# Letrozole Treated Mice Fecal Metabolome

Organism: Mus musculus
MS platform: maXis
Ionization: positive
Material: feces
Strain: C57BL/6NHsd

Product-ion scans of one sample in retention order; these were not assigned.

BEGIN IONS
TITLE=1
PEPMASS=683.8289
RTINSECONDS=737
117.0859 68
175.1322 40
233.1731 51
337.1036 55
338.1074 33
365.1345 76
366.1383 100
447.2904 29
505.3323 28
563.3746 33
END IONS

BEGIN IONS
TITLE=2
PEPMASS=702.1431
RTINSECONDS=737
117.0864 20
157.1194 23
175.1309 30
197.1113 20
226.9470 21
233.1723 50
389.2587 20
402.2537 19
409.2638 23
702.1433 100
END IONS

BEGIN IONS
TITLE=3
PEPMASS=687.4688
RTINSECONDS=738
117.0858 56
175.1288 100
186.1210 40
233.1741 54
313.1947 39
389.2520 41
447.2907 57
621.4179 58
679.4539 49
687.4625 81
END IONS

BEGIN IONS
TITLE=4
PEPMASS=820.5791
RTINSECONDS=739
117.0860 35
157.1182 24
175.1293 100
215.1600 24
233.1719 41
291.2159 17
447.2898 22
679.4492 17
795.5477 25
817.5969 17
END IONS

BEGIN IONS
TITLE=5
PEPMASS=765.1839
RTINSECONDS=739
115.0705 34
117.0879 69
157.1196 42
175.1286 67
233.1718 42
273.1809 32
389.2485 47
679.4551 41
737.4996 44
765.1837 100
END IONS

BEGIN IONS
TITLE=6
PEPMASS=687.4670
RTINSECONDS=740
117.0874 52
175.1295 47
233.1725 68
389.2540 55
447.2890 49
505.3274 44
563.3755 49
621.4153 51
679.4572 64
687.4689 100
END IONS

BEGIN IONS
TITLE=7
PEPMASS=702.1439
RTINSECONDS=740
157.1182 48
208.1333 35
226.9489 41
291.2166 34
362.9317 34
389.2446 31
431.2803 32
607.4027 44
621.4124 28
702.1435 100
END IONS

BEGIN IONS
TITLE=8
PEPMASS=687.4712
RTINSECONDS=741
117.0874 78
175.1308 75
273.1843 48
389.2475 48
409.2636 59
447.2928 73
563.3745 56
621.4209 51
679.4589 66
687.4684 100
END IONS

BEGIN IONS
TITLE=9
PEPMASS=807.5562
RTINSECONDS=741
115.0714 46
117.0876 100
157.1190 65
159.1296 23
175.1292 81
206.1357 26
233.1732 62
291.2132 29
505.3296 24
621.4292 35
END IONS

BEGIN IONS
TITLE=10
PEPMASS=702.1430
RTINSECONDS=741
117.0861 53
175.1302 47
186.1211 29
226.9509 66
233.1725 27
460.2957 26
505.3323 28
549.3611 28
679.4577 34
702.1489 100
END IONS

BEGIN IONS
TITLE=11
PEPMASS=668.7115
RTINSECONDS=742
99.0726 14
117.0855 41
175.1305 30
215.1566 18
226.9472 100
233.1740 35
291.2171 21
353.0740 16
551.3464 15
563.3692 14
END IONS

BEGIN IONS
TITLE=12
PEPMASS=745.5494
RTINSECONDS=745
115.0718 35
117.0883 46
157.1189 74
175.1301 100
226.9489 45
233.1696 69
291.2198 22
337.1086 24
463.2957 21
737.4997 24
END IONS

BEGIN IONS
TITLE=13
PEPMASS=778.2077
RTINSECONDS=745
99.0751 38
115.0710 55
117.0874 100
157.1170 47
175.1333 78
233.1733 91
291.2160 27
621.4163 27
679.4583 45
725.4650 30
END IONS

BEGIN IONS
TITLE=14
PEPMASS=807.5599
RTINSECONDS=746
115.0685 28
117.0865 31
157.1186 20
175.1284 100
195.1076 23
233.1712 92
349.2567 27
563.3967 21
679.4548 16
738.5038 16
END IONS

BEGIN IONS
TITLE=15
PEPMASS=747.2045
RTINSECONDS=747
115.0708 28
117.0882 100
157.1180 47
166.1243 28
175.1301 79
226.9499 39
233.1722 77
291.2161 32
447.2880 31
563.3763 31
END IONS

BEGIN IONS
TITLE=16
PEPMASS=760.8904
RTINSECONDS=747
115.0720 32
117.0871 100
157.1195 68
159.1344 30
175.1294 89
186.1205 29
233.1726 63
244.1630 28
447.2918 28
621.4151 38
END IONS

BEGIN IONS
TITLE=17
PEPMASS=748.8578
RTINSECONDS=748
117.0892 78
157.1189 59
175.1305 100
215.1454 34
233.1746 57
291.2183 40
302.2048 22
438.2889 22
446.2917 23
737.4984 23
END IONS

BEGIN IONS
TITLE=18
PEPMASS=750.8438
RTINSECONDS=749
115.0717 52
157.1199 83
175.1311 68
233.1734 100
291.2137 31
365.1376 28
549.3734 27
563.3781 28
679.4559 28
750.8477 100
END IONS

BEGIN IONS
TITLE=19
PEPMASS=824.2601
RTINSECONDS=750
115.0705 25
117.0882 37
157.1188 48
175.1300 100
233.1710 52
293.1957 19
313.2004 18
389.2540 19
822.2314 25
822.5712 26
END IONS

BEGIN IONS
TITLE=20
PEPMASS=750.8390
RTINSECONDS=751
117.0863 54
175.1275 69
215.1436 66
233.1731 100
234.1754 40
388.2463 44
389.2461 40
737.4974 39
748.8508 61
750.8325 63
END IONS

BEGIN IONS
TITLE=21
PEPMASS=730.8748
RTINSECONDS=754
115.0719 41
117.0864 100
157.1175 39
175.1293 59
186.1229 29
226.9455 25
233.1726 61
447.2975 25
593.3848 28
621.4280 27
END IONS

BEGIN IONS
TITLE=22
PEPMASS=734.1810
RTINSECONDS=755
99.0738 24
115.0707 29
117.0871 41
157.1180 31
175.1300 100
226.9510 44
233.1716 44
244.1602 26
291.2146 34
419.2630 27
END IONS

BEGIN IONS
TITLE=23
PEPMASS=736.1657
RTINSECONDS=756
115.0712 32
117.0859 32
157.1197 56
175.1295 76
226.9499 50
233.1733 64
245.1691 32
366.2272 34
477.2977 50
736.1704 100
END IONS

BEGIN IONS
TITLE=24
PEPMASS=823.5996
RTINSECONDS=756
99.0780 22
101.0911 18
117.0859 91
133.0804 27
157.1181 32
159.1357 37
175.1294 71
215.1644 18
233.1726 100
554.3646 20
END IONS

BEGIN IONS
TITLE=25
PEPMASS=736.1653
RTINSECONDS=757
117.0865 71
157.1175 30
175.1281 47
226.9489 33
233.1673 37
477.2954 29
505.3353 24
679.4551 28
709.4709 29
736.1718 100
END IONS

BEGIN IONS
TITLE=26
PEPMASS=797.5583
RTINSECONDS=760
99.0782 23
115.0716 31
133.0826 25
175.1284 100
233.1743 39
281.1875 24
367.2715 21
438.2792 22
737.5097 25
795.5634 24
END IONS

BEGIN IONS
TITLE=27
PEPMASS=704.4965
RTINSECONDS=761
117.0872 8
157.1194 9
175.1307 11
226.9470 14
233.1693 13
349.2584 6
362.9204 8
365.1352 100
366.1381 14
447.2918 6
END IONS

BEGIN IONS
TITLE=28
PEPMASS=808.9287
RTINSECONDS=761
115.0724 26
117.0864 46
157.1187 28
158.1220 21
175.1305 100
176.1344 29
233.1708 25
244.1629 28
291.2146 33
465.3495 20
END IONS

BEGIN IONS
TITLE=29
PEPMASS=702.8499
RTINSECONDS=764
117.0877 30
157.1187 14
175.1286 25
226.9484 30
233.1730 24
291.2151 28
362.9227 27
365.1344 100
430.9088 23
679.4589 14
END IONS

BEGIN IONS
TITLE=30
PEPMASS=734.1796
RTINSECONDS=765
117.0871 100
157.1183 50
175.1293 79
226.9483 39
233.1739 66
291.2149 46
424.2651 79
447.2938 53
505.3266 42
535.3391 37
END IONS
